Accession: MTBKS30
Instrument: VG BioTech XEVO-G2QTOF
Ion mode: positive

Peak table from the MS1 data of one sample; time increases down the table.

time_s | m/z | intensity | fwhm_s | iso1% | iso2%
257 | 529.183 | 3.9e2 | 1 | - | -
257 | 210.153 | 3.2e2 | 1 | - | -
257 | 255.155 | 3.5e2 | 2 | - | -
257 | 511.192 | 4.0e2 | 1 | - | -
258 | 371.205 | 6.3e2 | 3 | - | -
258 | 889.543 | 4.0e2 | 1 | - | -
258 | 197.115 | 3.9e2 | 1 | - | -
258 | 163.038 | 3.7e2 | 3 | - | -
258 | 888.520 | 7.9e2 | 1 | - | -
258 | 629.174 | 7.1e2 | 1 | - | -
258 | 511.200 | 4.5e2 | 2 | 27 | -
258 | 303.050 | 3.9e2 | 1 | - | -
258 | 128.950 | 4.8e2 | 2 | - | -
258 | 483.193 | 3.2e2 | 1 | - | -
258 | 237.145 | 4.5e2 | 2 | - | -
259 | 511.194 | 4.5e2 | 1 | - | -
259 | 501.207 | 3.9e2 | 2 | - | -
259 | 449.105 | 6.9e2 | 2 | - | -
259 | 611.168 | 5.2e2 | 1 | - | -
259 | 655.167 | 3.1e2 | 2 | - | -
260 | 255.158 | 4.1e2 | 1 | - | -
260 | 637.156 | 3.4e2 | 1 | - | -
261 | 158.000 | 3.3e2 | 1 | - | -
261 | 449.112 | 5.3e2 | 1 | - | -
261 | 169.977 | 5.8e2 | 2 | - | -
261 | 595.382 | 4.6e2 | 2 | - | -
261 | 399.219 | 3.2e2 | 1 | - | -
262 | 406.188 | 4.8e2 | 1 | - | -
262 | 128.948 | 4.5e2 | 1 | - | -
262 | 390.729 | 3.7e2 | 2 | - | -
262 | 137.095 | 6.6e2 | 2 | - | -
262 | 254.148 | 3.1e2 | 1 | - | -
262 | 240.148 | 4.0e2 | 1 | - | -
262 | 409.158 | 3.4e2 | 1 | - | -
263 | 406.193 | 5.8e2 | 2 | 82 | -
263 | 371.207 | 5.3e2 | 2 | - | -
263 | 145.048 | 3.4e2 | 2 | - | -
263 | 596.430 | 7.0e2 | 1 | - | -
263 | 171.993 | 3.2e2 | 1 | - | -
263 | 169.976 | 5.9e2 | 1 | - | -
263 | 761.475 | 3.4e2 | 1 | - | -
263 | 398.714 | 6.0e2 | 2 | - | -
263 | 197.119 | 3.1e2 | 2 | - | -
263 | 141.090 | 5.1e2 | 4 | - | -
263 | 371.204 | 3.5e2 | 1 | - | -
263 | 405.129 | 3.2e2 | 2 | - | -
264 | 186.956 | 5.8e2 | 9 | - | -
264 | 186.958 | 4.0e2 | 1 | - | -
264 | 317.067 | 3.4e2 | 0 | - | -
264 | 130.966 | 6.3e2 | 5 | - | -
264 | 112.018 | 4.6e2 | 4 | - | -
265 | 158.002 | 4.9e2 | 2 | - | -
265 | 479.112 | 4.6e2 | 1 | 42 | -
265 | 479.121 | 6.7e2 | 2 | - | -
266 | 182.984 | 3.3e2 | 1 | - | -
266 | 609.153 | 3.3e2 | 1 | - | -
266 | 171.991 | 3.2e2 | 3 | - | -
266 | 760.470 | 3.5e2 | 1 | 27 | -
266 | 182.986 | 3.1e2 | 3 | - | -
266 | 650.211 | 4.8e2 | 1 | - | -
266 | 449.113 | 3.3e2 | 1 | - | -
267 | 609.162 | 7.2e2 | 1 | - | -
267 | 317.070 | 6.0e2 | 1 | - | -
267 | 128.950 | 4.9e2 | 7 | - | -
267 | 158.005 | 3.6e2 | 1 | - | -
267 | 405.172 | 5.3e2 | 1 | - | -
267 | 485.699 | 4.6e2 | 3 | - | -
267 | 836.274 | 4.0e2 | 2 | - | -
268 | 609.169 | 6.6e2 | 1 | - | -
268 | 431.324 | 4.1e2 | 1 | - | -
268 | 487.201 | 3.6e2 | 1 | - | -
268 | 145.051 | 3.9e2 | 1 | - | -
268 | 756.419 | 7.1e2 | 1 | 52 | -
268 | 404.671 | 8.1e2 | 2 | 43 | -
268 | 405.170 | 7.1e2 | 1 | - | -
268 | 431.313 | 4.5e2 | 1 | - | -
268 | 930.912 | 5.6e2 | 1 | - | -
269 | 745.139 | 3.5e2 | 2 | - | -
269 | 758.463 | 3.4e2 | 1 | 58 | -
269 | 434.123 | 6.0e2 | 2 | - | -
269 | 744.740 | 3.9e2 | 2 | - | -
269 | 757.434 | 4.1e2 | 2 | - | -
269 | 149.044 | 3.6e2 | 1 | - | -
269 | 597.396 | 3.6e2 | 1 | - | -
270 | 434.109 | 6.0e2 | 1 | - | -
270 | 169.977 | 5.3e2 | 4 | - | -
270 | 930.908 | 3.3e2 | 1 | - | -
270 | 836.271 | 3.9e2 | 1 | - | -
270 | 130.966 | 7.3e2 | 2 | - | -
270 | 271.060 | 4.1e2 | 1 | - | -
270 | 744.479 | 4.1e2 | 1 | 24 | -
270 | 618.234 | 3.9e2 | 1 | - | -
270 | 435.369 | 3.2e2 | 3 | - | -
271 | 209.152 | 4.9e2 | 1 | - | -
271 | 435.362 | 3.3e2 | 1 | - | -
271 | 921.509 | 3.1e2 | 1 | - | -
271 | 836.289 | 3.4e2 | 1 | - | -
271 | 449.106 | 3.8e2 | 1 | - | -
271 | 758.433 | 3.5e2 | 1 | - | -
271 | 632.208 | 4.7e2 | 2 | 18 | -
271 | 835.273 | 4.0e2 | 1 | - | -
271 | 141.093 | 3.5e2 | 1 | - | -
271 | 597.438 | 3.4e2 | 1 | - | -
271 | 449.115 | 3.3e2 | 2 | - | -
271 | 638.244 | 3.1e2 | 2 | - | -
271 | 134.105 | 4.0e2 | 2 | - | -
271 | 650.219 | 8.3e2 | 1 | - | -
271 | 371.206 | 3.9e2 | 1 | - | -
272 | 171.993 | 3.6e2 | 1 | - | -
272 | 946.452 | 3.1e2 | 1 | - | -
272 | 637.243 | 5.3e2 | 1 | - | -
272 | 149.133 | 4.0e2 | 2 | - | -
272 | 759.444 | 3.7e2 | 2 | - | -
272 | 127.039 | 3.3e2 | 3 | - | -
272 | 834.283 | 5.9e2 | 1 | - | -
272 | 486.713 | 4.3e2 | 1 | - | -
272 | 409.161 | 7.6e2 | 2 | - | -
272 | 433.334 | 6.8e2 | 1 | - | -
272 | 211.171 | 4.1e2 | 3 | - | -
272 | 945.942 | 4.0e2 | 1 | 84 | -
272 | 371.210 | 3.7e2 | 1 | - | -
273 | 449.110 | 3.4e2 | 0 | - | -
273 | 488.213 | 5.8e2 | 3 | - | -
273 | 486.704 | 5.5e2 | 3 | - | -
273 | 158.003 | 4.3e2 | 2 | - | -
273 | 169.978 | 4.3e2 | 1 | - | -
273 | 742.464 | 7.0e2 | 1 | - | -
273 | 487.208 | 6.8e2 | 3 | - | -
273 | 497.214 | 3.6e2 | 2 | - | -
273 | 759.459 | 3.5e2 | 2 | - | -
273 | 406.685 | 5.1e2 | 2 | - | -
273 | 433.329 | 5.2e2 | 3 | - | -
273 | 407.183 | 4.3e2 | 2 | 62 | -
274 | 211.167 | 4.6e2 | 1 | - | -
274 | 145.049 | 3.4e2 | 1 | - | -
274 | 593.366 | 7.1e2 | 2 | - | -
274 | 209.158 | 5.5e2 | 1 | - | -
274 | 597.414 | 4.9e2 | 1 | - | -
274 | 650.220 | 3.7e2 | 1 | - | -
274 | 922.528 | 3.2e2 | 1 | - | -
274 | 918.478 | 3.2e2 | 1 | - | -
274 | 835.282 | 7.7e2 | 1 | - | -
274 | 535.115 | 3.4e2 | 2 | - | -
275 | 678.252 | 3.6e2 | 1 | - | -
275 | 917.491 | 3.3e2 | 1 | 56 | -
275 | 154.992 | 3.2e2 | 1 | - | -
275 | 678.235 | 4.5e2 | 3 | - | -
275 | 112.019 | 4.2e2 | 3 | - | -
275 | 141.093 | 3.3e2 | 1 | - | -
275 | 636.240 | 5.0e2 | 1 | 25 | -
275 | 917.462 | 4.0e2 | 1 | - | -
276 | 405.683 | 4.7e2 | 1 | - | -
276 | 89.506 | 3.3e2 | 1 | - | -
276 | 580.419 | 4.7e2 | 2 | - | -
276 | 872.539 | 5.0e2 | 2 | - | -
276 | 678.245 | 3.1e2 | 1 | 62 | -
276 | 593.372 | 4.3e2 | 2 | - | -
276 | 171.992 | 3.9e2 | 1 | - | -
276 | 757.434 | 3.6e2 | 1 | - | -
277 | 130.007 | 3.3e2 | 1 | - | -
277 | 236.146 | 3.1e2 | 1 | - | -
277 | 596.375 | 3.9e2 | 0 | - | -
277 | 565.219 | 3.2e2 | 1 | - | -
277 | 158.001 | 4.8e2 | 1 | - | -
278 | 236.143 | 4.1e2 | 1 | - | -
278 | 593.382 | 3.3e2 | 1 | - | -
278 | 834.281 | 4.2e2 | 1 | - | -
278 | 920.500 | 8.2e2 | 2 | - | -
279 | 650.236 | 5.4e2 | 1 | - | -
279 | 631.216 | 4.5e2 | 1 | - | -
279 | 631.196 | 3.6e2 | 1 | - | -
279 | 119.086 | 4.9e2 | 1 | - | -
279 | 112.018 | 3.9e2 | 1 | - | -
279 | 777.250 | 4.6e2 | 2 | - | -
279 | 593.364 | 3.5e2 | 1 | - | -
279 | 572.276 | 6.1e2 | 1 | - | -
279 | 169.977 | 4.9e2 | 9 | - | -
280 | 554.266 | 3.2e2 | 1 | - | -
280 | 449.105 | 5.3e2 | 3 | - | -
280 | 596.387 | 5.0e2 | 1 | - | -
280 | 634.215 | 6.6e2 | 1 | - | -
280 | 918.500 | 4.7e2 | 1 | - | -
280 | 509.175 | 3.7e2 | 1 | - | -
280 | 433.237 | 5.5e2 | 2 | - | -
280 | 277.633 | 4.2e2 | 3 | - | -
280 | 449.110 | 5.0e2 | 4 | 41 | -
280 | 572.261 | 8.2e2 | 1 | - | -
280 | 631.190 | 5.2e2 | 1 | - | -
280 | 191.142 | 4.1e2 | 3 | - | -
281 | 595.399 | 5.7e2 | 2 | - | -
281 | 572.280 | 4.4e2 | 1 | 51 | -
281 | 128.950 | 5.9e2 | 6 | - | -
281 | 634.231 | 3.8e2 | 2 | - | -
281 | 112.017 | 4.1e2 | 5 | - | -
281 | 649.207 | 7.5e2 | 2 | - | -
281 | 182.985 | 3.1e2 | 4 | - | -
282 | 662.246 | 7.3e2 | 2 | - | -
282 | 596.395 | 3.9e2 | 2 | - | -
283 | 834.257 | 4.0e2 | 3 | 84 | 46
283 | 919.478 | 5.1e2 | 1 | - | -
283 | 836.290 | 4.3e2 | 1 | - | -
283 | 819.267 | 4.1e2 | 1 | - | -
283 | 527.191 | 3.3e2 | 1 | - | -
284 | 630.190 | 7.8e2 | 1 | - | -
284 | 182.983 | 3.7e2 | 2 | - | -
285 | 834.285 | 8.2e2 | 1 | - | -
285 | 457.205 | 3.3e2 | 2 | - | -
285 | 919.494 | 5.0e2 | 1 | 54 | -
285 | 186.957 | 5.7e2 | 2 | - | -
285 | 169.976 | 5.2e2 | 3 | - | -
285 | 211.125 | 4.0e2 | 0 | - | -
285 | 819.280 | 8.5e2 | 1 | - | -
286 | 171.994 | 3.6e2 | 1 | - | -
286 | 630.214 | 4.5e2 | 1 | - | -
286 | 158.003 | 5.2e2 | 5 | - | -
286 | 650.218 | 5.8e2 | 1 | - | -
287 | 570.247 | 3.7e2 | 0 | - | -
287 | 186.959 | 4.0e2 | 1 | - | -
287 | 182.985 | 3.3e2 | 1 | - | -
287 | 593.176 | 3.2e2 | 1 | - | -
287 | 171.992 | 4.6e2 | 1 | - | -
287 | 197.118 | 3.3e2 | 1 | - | -
288 | 169.977 | 5.4e2 | 5 | - | -
288 | 632.221 | 3.5e2 | 1 | - | -
288 | 819.268 | 4.7e2 | 1 | - | -
288 | 588.262 | 4.6e2 | 1 | - | -
288 | 595.384 | 3.3e2 | 2 | - | -
288 | 211.122 | 3.8e2 | 2 | - | -
288 | 761.268 | 5.4e2 | 2 | - | -
288 | 285.628 | 4.6e2 | 3 | - | -
288 | 819.280 | 7.3e2 | 1 | - | -
288 | 761.252 | 5.0e2 | 1 | - | -
289 | 777.254 | 5.8e2 | 3 | - | -
289 | 110.022 | 5.9e2 | 1 | - | -
289 | 570.251 | 4.4e2 | 2 | - | -
289 | 128.950 | 5.6e2 | 3 | - | -
289 | 741.446 | 4.4e2 | 1 | - | -
289 | 186.956 | 6.0e2 | 5 | - | -
289 | 650.219 | 3.5e2 | 1 | 36 | -
289 | 630.191 | 3.2e2 | 3 | - | -
290 | 690.223 | 4.6e2 | 2 | 21 | -
290 | 509.186 | 3.3e2 | 2 | - | -
290 | 835.285 | 8.5e2 | 1 | - | -
290 | 527.193 | 6.0e2 | 2 | - | -
290 | 579.398 | 3.6e2 | 1 | - | -
290 | 836.280 | 4.4e2 | 2 | - | -
290 | 158.003 | 4.4e2 | 1 | - | -
290 | 835.271 | 4.7e2 | 3 | - | -
291 | 562.410 | 3.2e2 | 2 | - | -
291 | 186.961 | 3.4e2 | 1 | - | -
291 | 110.020 | 7.6e2 | 9 | - | -
292 | 158.003 | 5.5e2 | 2 | - | -
292 | 592.291 | 5.9e2 | 3 | 43 | -
292 | 169.978 | 5.1e2 | 4 | - | -
292 | 577.379 | 4.1e2 | 2 | 42 | -
292 | 819.270 | 3.5e2 | 1 | - | -
292 | 834.269 | 6.8e2 | 2 | - | -
292 | 553.241 | 3.4e2 | 1 | - | -
293 | 434.355 | 3.4e2 | 1 | - | -
293 | 777.254 | 8.8e2 | 3 | 40 | 26
293 | 739.422 | 4.6e2 | 1 | - | -
293 | 778.243 | 3.6e2 | 2 | - | -
293 | 757.441 | 7.1e2 | 1 | - | -
293 | 112.019 | 5.3e2 | 1 | - | -
293 | 1181.596 | 3.5e2 | 1 | - | -
293 | 592.305 | 4.7e2 | 1 | - | -
294 | 577.370 | 3.9e2 | 1 | - | -
294 | 758.465 | 4.3e2 | 1 | - | -
294 | 742.453 | 4.9e2 | 1 | - | -
294 | 511.192 | 5.4e2 | 1 | - | -
294 | 594.402 | 3.8e2 | 1 | - | -
294 | 579.383 | 6.3e2 | 1 | - | -
294 | 649.210 | 6.2e2 | 1 | - | -
294 | 171.992 | 3.2e2 | 2 | - | -
295 | 739.433 | 6.2e2 | 2 | - | -
295 | 434.357 | 4.6e2 | 1 | - | -
295 | 433.342 | 5.6e2 | 1 | - | -
295 | 580.390 | 3.6e2 | 1 | - | -
295 | 186.957 | 4.9e2 | 4 | - | -
295 | 483.210 | 3.1e2 | 1 | - | -
295 | 740.429 | 3.3e2 | 3 | - | -
295 | 610.171 | 4.4e2 | 1 | - | -
295 | 512.199 | 3.8e2 | 3 | - | -
295 | 650.196 | 5.0e2 | 1 | 40 | -
295 | 191.141 | 5.4e2 | 2 | - | -
295 | 191.145 | 5.3e2 | 1 | 20 | -
295 | 439.194 | 3.8e2 | 1 | - | -
296 | 512.209 | 5.0e2 | 1 | 47 | -
296 | 739.422 | 6.3e2 | 1 | - | -
296 | 213.146 | 3.2e2 | 1 | - | -
296 | 128.951 | 4.3e2 | 8 | - | -
296 | 213.150 | 3.6e2 | 3 | - | -
296 | 609.164 | 8.4e2 | 2 | - | -
296 | 756.440 | 5.4e2 | 1 | - | -
296 | 577.370 | 3.3e2 | 2 | - | -
297 | 1198.597 | 6.4e2 | 1 | - | -
297 | 213.147 | 3.9e2 | 1 | - | -
297 | 191.144 | 3.7e2 | 1 | - | -
297 | 777.264 | 3.5e2 | 1 | - | -
297 | 433.347 | 3.5e2 | 1 | - | -
297 | 743.461 | 4.0e2 | 1 | - | -
297 | 512.204 | 3.8e2 | 1 | 39 | -
297 | 580.406 | 3.2e2 | 1 | - | -
297 | 529.205 | 5.0e2 | 2 | - | -
297 | 756.445 | 3.4e2 | 0 | - | -
298 | 511.185 | 3.2e2 | 1 | - | -
298 | 1035.517 | 7.3e2 | 1 | - | -
298 | 158.004 | 4.5e2 | 3 | - | -
298 | 128.952 | 4.4e2 | 3 | - | -
298 | 743.438 | 3.6e2 | 1 | 37 | -
298 | 112.018 | 6.9e2 | 3 | - | -
298 | 1198.579 | 4.5e2 | 1 | - | -
298 | 1036.567 | 4.3e2 | 1 | - | -
298 | 1198.608 | 3.4e2 | 1 | - | -
299 | 580.389 | 6.9e2 | 1 | - | -
299 | 529.213 | 4.3e2 | 1 | - | -
299 | 621.258 | 8.6e2 | 2 | - | -
299 | 743.454 | 4.1e2 | 2 | - | -
299 | 186.957 | 4.7e2 | 2 | - | -
299 | 171.992 | 3.9e2 | 1 | - | -
300 | 901.469 | 8.0e2 | 1 | 29 | -
300 | 577.375 | 6.6e2 | 1 | - | -
300 | 580.405 | 4.4e2 | 1 | - | -
300 | 739.424 | 3.6e2 | 1 | - | -
300 | 578.365 | 3.1e2 | 1 | - | -
300 | 580.389 | 5.0e2 | 1 | - | -
300 | 141.958 | 3.2e2 | 1 | - | -
301 | 739.422 | 6.0e2 | 1 | - | -
301 | 1049.559 | 3.7e2 | 2 | - | -
301 | 416.353 | 3.3e2 | 2 | - | -
301 | 627.176 | 6.3e2 | 3 | - | -
301 | 739.430 | 5.5e2 | 3 | 55 | -
301 | 577.365 | 4.3e2 | 1 | - | -
301 | 903.492 | 8.7e2 | 1 | - | -
301 | 904.514 | 4.8e2 | 0 | - | -
301 | 128.949 | 3.6e2 | 2 | - | -
302 | 128.953 | 4.2e2 | 1 | - | -
302 | 195.139 | 3.1e2 | 1 | - | -
302 | 186.958 | 3.8e2 | 1 | - | -
303 | 901.492 | 5.6e2 | 1 | - | -
303 | 581.396 | 4.8e2 | 1 | 20 | -
303 | 158.002 | 4.1e2 | 4 | - | -
303 | 577.389 | 3.4e2 | 1 | - | -
303 | 743.461 | 4.2e2 | 1 | - | -
304 | 739.410 | 3.8e2 | 1 | - | -
304 | 186.960 | 3.2e2 | 1 | - | -
304 | 415.321 | 7.6e2 | 3 | - | -
304 | 627.155 | 4.2e2 | 1 | - | -
304 | 551.232 | 3.3e2 | 2 | - | -
305 | 725.377 | 4.0e2 | 1 | 41 | -
305 | 562.407 | 5.1e2 | 1 | - | -
305 | 739.431 | 4.8e2 | 1 | - | -
305 | 128.948 | 3.9e2 | 2 | - | -
305 | 749.302 | 3.8e2 | 2 | - | -
305 | 562.422 | 4.3e2 | 1 | - | -
305 | 547.205 | 3.5e2 | 3 | - | -
305 | 1216.439 | 3.4e2 | 1 | 77 | -
305 | 609.158 | 6.2e2 | 2 | - | -
306 | 562.412 | 7.5e2 | 2 | 34 | -
306 | 595.189 | 6.2e2 | 1 | - | -
306 | 666.182 | 3.5e2 | 1 | - | -
306 | 491.171 | 5.4e2 | 0 | - | -
306 | 169.977 | 3.8e2 | 2 | - | -
306 | 763.136 | 3.1e2 | 4 | - | -
306 | 191.144 | 3.3e2 | 1 | - | -
306 | 510.179 | 6.8e2 | 1 | - | -
306 | 545.206 | 6.8e2 | 1 | - | -
306 | 529.196 | 3.6e2 | 2 | - | -
306 | 580.393 | 4.4e2 | 1 | - | -
307 | 627.159 | 4.9e2 | 2 | - | -
307 | 511.199 | 3.6e2 | 1 | - | -
307 | 186.957 | 3.6e2 | 2 | - | -
307 | 577.173 | 3.1e2 | 3 | - | -
307 | 511.185 | 3.2e2 | 1 | - | -
307 | 191.144 | 3.5e2 | 1 | - | -
307 | 515.223 | 3.1e2 | 1 | - | -
307 | 254.158 | 4.0e2 | 1 | - | -
308 | 741.440 | 6.3e2 | 0 | 57 | -
308 | 539.213 | 4.2e2 | 1 | - | -
308 | 637.171 | 5.8e2 | 1 | - | -
308 | 186.956 | 3.5e2 | 2 | - | -
308 | 590.145 | 3.3e2 | 0 | - | -
308 | 633.229 | 5.2e2 | 1 | - | -
308 | 254.154 | 5.1e2 | 2 | - | -
308 | 615.193 | 3.9e2 | 1 | - | -
308 | 579.380 | 3.3e2 | 1 | - | -
308 | 741.444 | 3.2e2 | 3 | - | -
309 | 579.185 | 3.4e2 | 0 | - | -
309 | 637.174 | 5.4e2 | 1 | - | -
309 | 569.224 | 5.2e2 | 1 | - | -
309 | 579.389 | 5.0e2 | 1 | - | -
309 | 649.195 | 5.5e2 | 1 | - | -
309 | 650.188 | 3.1e2 | 1 | - | -
309 | 463.169 | 3.1e2 | 1 | - | -
309 | 493.183 | 3.8e2 | 1 | - | -
310 | 1093.413 | 8.3e2 | 2 | - | -
310 | 818.289 | 4.5e2 | 2 | 68 | -
310 | 625.172 | 6.6e2 | 1 | - | -
310 | 563.189 | 4.5e2 | 1 | - | -
310 | 549.220 | 6.4e2 | 2 | - | -
